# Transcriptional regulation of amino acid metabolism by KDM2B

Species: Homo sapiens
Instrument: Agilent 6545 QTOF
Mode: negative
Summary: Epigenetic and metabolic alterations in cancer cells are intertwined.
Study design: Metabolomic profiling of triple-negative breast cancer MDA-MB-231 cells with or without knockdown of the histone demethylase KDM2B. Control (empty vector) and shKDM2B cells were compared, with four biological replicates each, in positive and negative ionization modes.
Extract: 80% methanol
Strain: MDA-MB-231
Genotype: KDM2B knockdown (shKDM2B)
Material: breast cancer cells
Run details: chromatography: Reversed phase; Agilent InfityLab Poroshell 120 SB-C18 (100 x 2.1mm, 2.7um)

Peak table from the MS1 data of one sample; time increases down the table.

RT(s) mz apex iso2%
99 568.1568 5.3e4 -
99 791.1034 5.0e4 -
99 160.0062 4.9e4 -
100 1098.2573 2.4e5 -
100 292.0611 5.8e4 -
100 1020.2019 5.1e4 -
101 254.0776 1.2e5 -
101 1109.2493 1.0e5 -
101 337.0822 7.3e4 -
101 1100.2554 6.9e4 -
101 694.1291 3.6e5 -
101 130.0496 3.0e5 -
101 708.1091 1.5e5 -
101 555.1068 1.5e5 -
101 662.6035 1.5e5 -
101 419.4452 1.5e5 -
101 969.6850 1.1e5 -
101 1001.1771 8.4e4 -
101 595.1502 7.6e4 -
101 485.0222 4.1e4 -
102 204.0326 1.7e5 -
102 752.1336 1.7e5 -
102 249.0550 1.5e5 -
102 503.1071 1.2e5 -
102 363.0979 1.2e5 -
102 314.1007 1.0e5 -
102 744.1282 9.7e4 -
102 692.1128 9.7e4 -
102 726.1204 6.6e4 -
102 586.0595 6.1e4 -
102 837.1514 6.0e4 -
103 730.0913 2.8e5 -
103 124.9997 2.5e5 -
103 418.0906 1.9e5 -
103 584.0465 1.6e5 -
103 190.0394 1.5e5 -
103 172.0289 1.4e5 -
103 164.0376 1.3e5 -
103 576.0302 1.2e5 -
103 126.9967 1.0e5 -
103 263.0708 5.7e4 -
103 219.0312 5.1e4 -
103 232.9749 4.2e4 -
104 396.0452 3.7e5 -
104 720.0605 2.6e5 -
104 760.0804 1.5e5 -
104 440.0716 1.3e5 -
104 722.0599 1.1e5 -
104 448.0178 1.0e5 -
104 679.1070 9.9e4 -
104 377.1134 9.5e4 -
104 648.9316 7.3e4 -
104 755.0975 5.9e4 -
104 774.1156 5.2e4 -
104 102.0182 4.8e4 -
104 208.9826 3.5e5 -
104 269.0252 2.6e5 -
104 366.0322 2.4e5 -
104 189.0204 2.4e5 -
104 313.0513 1.3e5 -
104 410.1238 8.4e4 -
104 276.1020 5.8e4 -
104 443.9749 4.9e4 -
104 445.9727 4.4e4 -
105 224.9988 1.2e5 -
105 474.1042 9.6e4 -
105 244.0505 9.5e4 -
105 178.9194 8.8e4 -
105 413.0802 7.2e4 -
105 628.0569 7.1e4 -
105 320.0920 4.5e4 -
106 401.0158 3.5e5 -
106 498.1034 3.3e5 -
106 256.0938 2.6e5 -
106 542.0672 1.8e5 -
106 431.0919 5.3e4 -
106 884.0659 5.2e4 -
106 424.9776 4.3e4 -
106 233.9460 3.9e4 -
106 289.0371 3.6e5 -
106 359.0485 1.7e5 -
106 854.1288 1.2e5 -
106 325.0150 1.0e5 -
106 381.0300 8.3e4 -
106 99.0072 7.8e4 -
106 361.0394 6.6e4 -
106 564.0494 4.8e4 -
106 572.0807 4.7e4 -
106 185.0562 4.1e4 -
106 315.0335 4.0e4 -
107 249.0912 2.9e5 -
107 275.0219 1.9e5 -
107 408.0110 1.3e5 -
107 368.9628 1.3e5 -
107 291.0530 9.4e4 -
107 290.9448 9.2e4 -
107 306.9365 9.0e4 -
107 308.9342 6.3e4 -
107 619.0364 5.7e4 -
107 503.0059 5.2e4 -
107 603.9653 3.9e4 -
107 312.0947 3.7e4 -
108 280.9888 3.4e5 -
108 216.0190 2.6e5 -
108 261.0228 1.4e5 -
108 332.9608 1.4e5 -
108 293.0324 1.3e5 -
108 448.9921 1.3e5 -
108 203.0484 1.1e5 -
108 390.9452 8.1e4 -
108 328.9190 7.0e4 -
108 524.9873 6.4e4 -
108 279.9081 6.0e4 -
108 421.0028 5.7e4 -
108 263.0215 5.4e4 -
108 274.0253 4.5e4 -
108 383.0468 3.7e4 -
108 113.9875 1.0e5 -
108 289.9362 9.9e4 -
108 348.9763 6.7e4 -
108 528.9737 6.6e4 -
108 286.9339 5.5e4 -
108 296.9629 5.0e4 -
108 137.0232 4.8e4 -
108 275.9975 4.6e4 -
108 330.9159 4.4e4 -
108 264.9519 4.3e4 -
108 234.8941 4.0e4 -
108 625.9466 3.6e4 -
110 154.9270 3.4e5 -
110 289.0676 2.4e5 -
110 302.0992 2.2e5 -
110 243.0622 1.9e5 -
110 434.1343 1.2e5 -
110 198.9170 7.6e4 -
110 228.0637 7.5e4 -
110 403.9989 6.9e4 -
110 170.8697 5.5e4 -
110 124.0061 4.6e4 -
110 221.9023 3.8e4 -
110 594.8768 3.7e4 -
111 142.9950 3.0e5 -
111 164.9560 2.6e5 -
111 660.1556 1.1e5 -
111 682.1393 9.2e4 -
111 604.9050 7.8e4 -
111 503.9592 5.6e4 -
111 576.9099 5.3e4 -
111 172.8667 3.8e4 -
111 238.9311 3.7e4 -
111 204.0425 3.0e5 -
111 162.8379 2.4e5 -
111 160.8407 2.4e5 -
111 150.0548 1.5e5 -
111 548.0713 1.5e5 -
111 206.0395 1.1e5 -
111 588.0889 8.1e4 -
111 164.8349 7.5e4 -
111 205.8390 7.2e4 -
111 554.1240 7.1e4 -
111 295.0700 6.9e4 -
111 215.8859 6.6e4 -
111 231.0982 5.5e4 -
111 122.0234 4.1e4 -
111 150.8855 4.0e4 -
111 152.8824 3.9e4 -
112 526.0888 3.0e5 39
112 180.8987 1.3e5 -
112 513.5143 4.3e4 -
113 500.1194 2.5e5 -
113 132.9450 1.6e5 -
113 558.0982 1.2e5 -
113 213.8884 1.1e5 -
113 235.9259 1.1e5 -
113 231.9311 7.6e4 -
113 154.0609 6.5e4 -
113 136.9084 5.3e4 -
113 225.8970 4.5e4 -
113 182.8957 4.4e4 -
113 126.8797 3.6e4 -
113 566.1073 2.0e5 6
113 358.0761 1.7e5 -
113 348.0473 1.5e5 34
113 504.1079 7.8e4 -
113 207.9305 7.1e4 -
113 755.0753 6.7e4 -
113 937.2687 6.3e4 -
113 550.0663 5.8e4 -
113 646.0738 3.9e4 -
113 270.0053 3.8e4 -
113 484.1246 3.6e4 -
114 388.0659 9.3e4 -
114 288.1198 4.8e4 -
115 200.0557 1.3e5 -
115 342.0443 1.1e5 -
115 286.8817 8.5e4 -
115 240.0486 7.9e4 -
115 217.9305 6.8e4 -
115 326.0918 4.7e4 -
116 204.0326 2.0e5 -
